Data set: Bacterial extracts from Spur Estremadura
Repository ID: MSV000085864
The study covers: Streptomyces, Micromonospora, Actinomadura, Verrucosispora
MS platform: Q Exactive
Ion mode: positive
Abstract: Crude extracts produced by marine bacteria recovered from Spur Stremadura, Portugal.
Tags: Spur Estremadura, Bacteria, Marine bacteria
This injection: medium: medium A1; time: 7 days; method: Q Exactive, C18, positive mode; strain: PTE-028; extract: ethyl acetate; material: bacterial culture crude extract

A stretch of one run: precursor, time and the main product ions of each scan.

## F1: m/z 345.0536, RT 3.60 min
90.9773/6,
98.9846/7,
145.1337/6,
154.0737/26,
208.8837/18,
226.8945/14,
277.1532/7,
280.8672/21,
282.1231/10,
299.0465/11,
300.1344/16,
301.0622/12,
317.0578/100,
345.0527/17

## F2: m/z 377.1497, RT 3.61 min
84.9603/28,
173.1201/5,
267.1029/6,
285.1121/19,
295.0960/10,
303.1233/10,
313.1068/100,
331.1175/33

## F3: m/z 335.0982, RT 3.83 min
90.9772/95,
267.1103/100,
273.9970/4,
289.0923/45

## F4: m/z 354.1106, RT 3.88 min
104.0707/5,
123.0553/6,
154.0865/10,
172.0760/7,
195.1497/8,
248.9006/8,
269.0936/26,
283.0742/8,
284.9980/6,
285.0895/30,
287.1051/60,
303.1004/13,
310.1216/5,
313.0833/27,
331.0952/100

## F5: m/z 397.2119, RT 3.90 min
142.0297/21,
185.1148/64,
235.0510/100,
308.1580/4,
350.2049/5

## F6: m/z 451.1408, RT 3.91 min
142.0296/17,
185.1146/5,
235.0510/100,
237.0461/8,
239.0788/52

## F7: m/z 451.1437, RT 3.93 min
94.0292/6,
142.0298/19,
144.0257/11,
183.0763/5,
185.1150/6,
235.0511/100,
236.0545/11,
237.0461/46,
238.0504/8,
239.0509/7,
239.0788/47,
269.0809/6,
358.0737/4

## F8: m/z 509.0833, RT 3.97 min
157.9947/4,
176.0053/10,
194.0162/6,
227.0159/5,
245.0267/5,
251.0158/20,
269.0266/100,
287.0373/15,
297.0217/16,
315.0310/4,
328.0453/8,
344.0370/6,
370.0565/23,
421.0674/17,
463.0778/34

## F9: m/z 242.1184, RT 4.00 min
91.0548/7,
122.0579/8,
124.0429/14,
151.0391/4,
178.1202/36,
197.1291/4,
199.0863/1,
200.0901/9,
227.0952/2,
228.0848/10,
242.1186/100

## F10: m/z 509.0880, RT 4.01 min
176.0049/11,
194.0164/5,
209.0056/4,
227.0171/5,
235.0515/5,
245.0271/4,
251.0162/20,
269.0266/100,
287.0374/17,
297.0207/15,
315.0324/5,
320.0379/4,
328.0470/7,
344.0403/5,
370.0567/28,
421.0661/17,
463.0776/35

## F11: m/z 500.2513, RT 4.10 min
136.0619/9,
172.0756/4,
201.1023/92,
235.0512/21,
268.1049/4,
282.1235/5,
283.1292/4,
300.1341/100,
500.2514/9

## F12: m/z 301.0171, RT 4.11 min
86.0606/21,
109.0018/28,
118.0323/47,
151.0120/100,
241.9795/6,
259.0061/7,
301.0167/17

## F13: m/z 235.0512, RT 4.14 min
121.0649/3,
135.0804/15,
142.0297/75,
152.9471/3,
170.9579/3,
176.1150/5,
190.1226/6,
191.0704/3,
193.1420/4,
194.1174/5,
235.0511/100

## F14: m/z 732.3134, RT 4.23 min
84.0814/7,
135.8615/3,
200.0375/4,
215.0476/7,
237.0307/4,
239.8990/4,
248.7368/3,
255.0429/4,
293.0916/4,
294.6817/3,
297.0508/5,
299.0666/4,
331.1110/4,
352.1336/3,
357.0870/4,
375.1001/4,
379.1413/6,
391.0934/5,
397.1550/4,
490.1871/12,
572.1904/12,
714.2971/7,
732.3154/100

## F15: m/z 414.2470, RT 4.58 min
185.1148/11,
208.0942/3,
252.1205/4,
314.1935/9,
370.2193/2,
396.3260/2,
414.2467/100

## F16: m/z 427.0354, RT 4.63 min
91.0549/7,
210.0677/5,
224.9484/13,
225.9566/5,
226.0071/14,
228.0231/6,
241.9509/6,
242.9587/4,
243.9662/5,
252.9428/6,
253.9504/34,
257.9457/9,
266.0019/5,
267.9303/13,
269.0808/7,
271.9604/25,
281.9971/4,
284.0128/34,
295.9766/32,
297.9924/6,
300.0081/16,
310.9995/4,
312.0078/25,
325.9868/5,
328.0027/12,
340.0026/54,
341.9829/8,
343.9981/9,
355.9970/12,
358.0133/13,
371.9925/100,
374.0085/23,
386.0099/24,
392.0165/5,
404.0191/35

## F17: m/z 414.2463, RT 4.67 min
90.9766/1,
91.0549/1,
144.0476/1,
172.0760/1,
185.1148/7,
208.0947/2,
210.1094/1,
252.1217/2,
271.1206/1,
278.0327/1,
314.1936/12,
317.1225/1,
350.2491/1,
370.2167/1,
373.0446/2,
396.1597/1,
396.3262/1,
399.1467/1,
414.2445/100

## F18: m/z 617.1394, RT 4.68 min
221.9898/14,
285.0498/11,
313.0450/11,
331.0551/100

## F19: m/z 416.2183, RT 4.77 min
91.0547/7,
134.0601/52,
135.0441/11,
152.0706/16,
153.0545/8,
176.0706/41,
194.0812/97,
195.0650/5,
210.0913/44,
222.0913/7,
234.0912/27,
236.0916/100,
251.1179/12,
252.1019/8,
269.1278/7,
293.1283/15,
294.1122/24

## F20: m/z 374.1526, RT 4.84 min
130.0652/9,
146.0635/4,
166.0496/5,
172.0760/5,
179.0433/16,
190.0866/8,
207.0918/10,
235.0865/100,
283.1076/62,
329.0484/9

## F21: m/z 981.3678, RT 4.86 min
194.0783/8,
238.1048/100,
309.0730/60,
480.1648/6,
524.1888/81

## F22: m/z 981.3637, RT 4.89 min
194.0783/6,
238.1048/100,
309.0730/56,
480.1597/5,
524.1888/78

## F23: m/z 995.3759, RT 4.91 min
208.0946/6,
252.1204/100,
309.0730/53,
480.1624/4,
538.2045/75

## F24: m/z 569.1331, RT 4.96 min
76.0957/8,
76.0989/7,
95.0493/9,
253.9507/10,
253.9742/36,
254.9579/16,
263.9714/8,
269.9452/8,
270.9774/28,
271.9621/25,
271.9861/9,
272.9692/13,
280.9981/13,
281.9820/6,
290.9814/16,
294.9755/9,
304.3787/10,
307.9857/22,
308.9927/100,
327.0028/24,
334.0019/10,
340.0042/10,
340.9803/8,
353.0191/22,
357.0270/15,
358.0132/10,
371.9943/14,
384.0505/8,
395.0466/13,
403.0352/11,
413.0558/29,
421.0443/16,
431.0649/15,
465.0688/10,
507.0951/11,
525.1078/10

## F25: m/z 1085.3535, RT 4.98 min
201.0320/29,
219.0427/72,
230.1382/15,
240.0316/12,
245.0580/15,
253.9745/13,
258.0424/25,
279.9902/18,
291.9897/12,
302.0691/12,
308.9924/36,
309.9999/25,
312.0768/23,
313.0837/41,
357.1094/25,
359.0208/12,
384.0526/15,
395.0469/12,
396.0514/28,
413.0546/15,
414.0613/26,
425.1358/18,
431.0654/11,
440.0789/12,
465.0702/15,
468.1550/21,
469.1624/62,
490.0924/12,
508.1041/22,
512.1816/50,
513.1871/100,
525.1082/12,
526.1136/18,
552.1309/71,
569.1333/28,
570.1402/35

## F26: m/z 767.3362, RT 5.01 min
208.0941/7,
252.1206/18,
309.0737/4,
369.2001/7,
381.1988/7,
437.2255/8,
481.2518/100,
538.2045/91,
767.3358/35

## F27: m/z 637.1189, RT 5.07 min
76.0946/5,
76.0982/7,
230.1381/6,
252.1215/9,
290.0542/9,
291.0628/9,
293.9432/6,
304.3449/7,
304.3747/8,
330.9745/19,
348.9854/20,
379.9939/11,
397.0230/34,
398.0088/5,
408.1244/20,
417.0291/14,
425.0137/4,
435.0387/26,
443.0245/5,
453.0484/100,
479.0625/9,
491.0620/8,
529.0861/7,
547.0905/45,
591.1172/16

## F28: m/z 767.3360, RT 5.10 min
252.1202/8,
270.1316/5,
309.0732/5,
481.2518/20,
538.2045/100,
767.3361/21

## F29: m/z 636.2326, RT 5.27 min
303.0377/17,
407.1001/100,
636.2313/32

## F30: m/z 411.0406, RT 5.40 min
131.0500/6,
181.9659/9,
194.0727/84,
197.9609/5,
210.9693/5,
236.9489/4,
237.9571/7,
253.0871/6,
255.9656/4,
264.9429/4,
267.0092/14,
268.0179/77,
281.9974/46,
295.9773/13,
296.0103/6,
298.9987/5,
300.0083/11,
304.3665/6,
312.0165/12,
324.0075/8,
325.9881/7,
330.0288/4,
340.0029/28,
342.0183/29,
355.9977/100,
358.0139/22,
370.0141/43,
374.0086/4,
381.0303/4,
388.0241/52,
411.0445/5

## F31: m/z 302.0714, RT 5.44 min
223.0051/39,
238.0285/7,
241.0157/15,
246.0211/100,
252.0077/6,
256.0392/13,
261.0445/95,
261.1217/6,
264.0319/5,
279.0551/51,
302.0707/9

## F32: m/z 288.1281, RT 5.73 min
139.1118/6,
165.0910/100,
167.0341/4,
253.0857/8,
271.1021/22,
288.1264/13

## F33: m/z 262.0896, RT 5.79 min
90.9772/13,
118.0324/6,
126.0373/61,
217.0858/100,
262.0893/44

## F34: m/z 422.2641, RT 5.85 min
160.1121/5,
187.1229/41,
215.1178/81,
243.1127/100

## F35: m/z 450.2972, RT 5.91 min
160.1116/5,
187.1231/32,
215.1179/69,
220.0968/7,
243.1127/100,
282.0338/31,
304.2629/5,
304.2915/5,
340.2708/5,
368.0714/7,
397.2917/11,
414.3184/5

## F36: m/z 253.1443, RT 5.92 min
81.0705/4,
86.0971/10,
87.1003/5,
183.1013/12,
195.1015/25,
209.1172/100,
211.1443/9,
212.1479/33,
253.1435/39

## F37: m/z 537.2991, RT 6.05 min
91.0548/13,
151.0390/97,
229.1699/10,
370.1623/6,
371.1666/16,
387.2795/100,
519.2980/5,
537.3031/58

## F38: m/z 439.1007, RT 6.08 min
144.0810/8,
163.0396/8,
197.1173/100,
198.0918/6,
198.1207/60,
203.1183/5,
243.0999/4,
439.0999/66

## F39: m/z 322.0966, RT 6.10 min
84.9602/43,
182.0814/6,
223.0638/6,
241.0748/7,
276.1376/7,
280.1163/5,
281.0687/14,
299.0800/100,
317.0904/19,
322.0978/8

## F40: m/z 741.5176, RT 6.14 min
76.0944/6,
76.0979/7,
118.0862/6,
201.1228/10,
230.1379/10,
304.3590/8,
741.5141/100
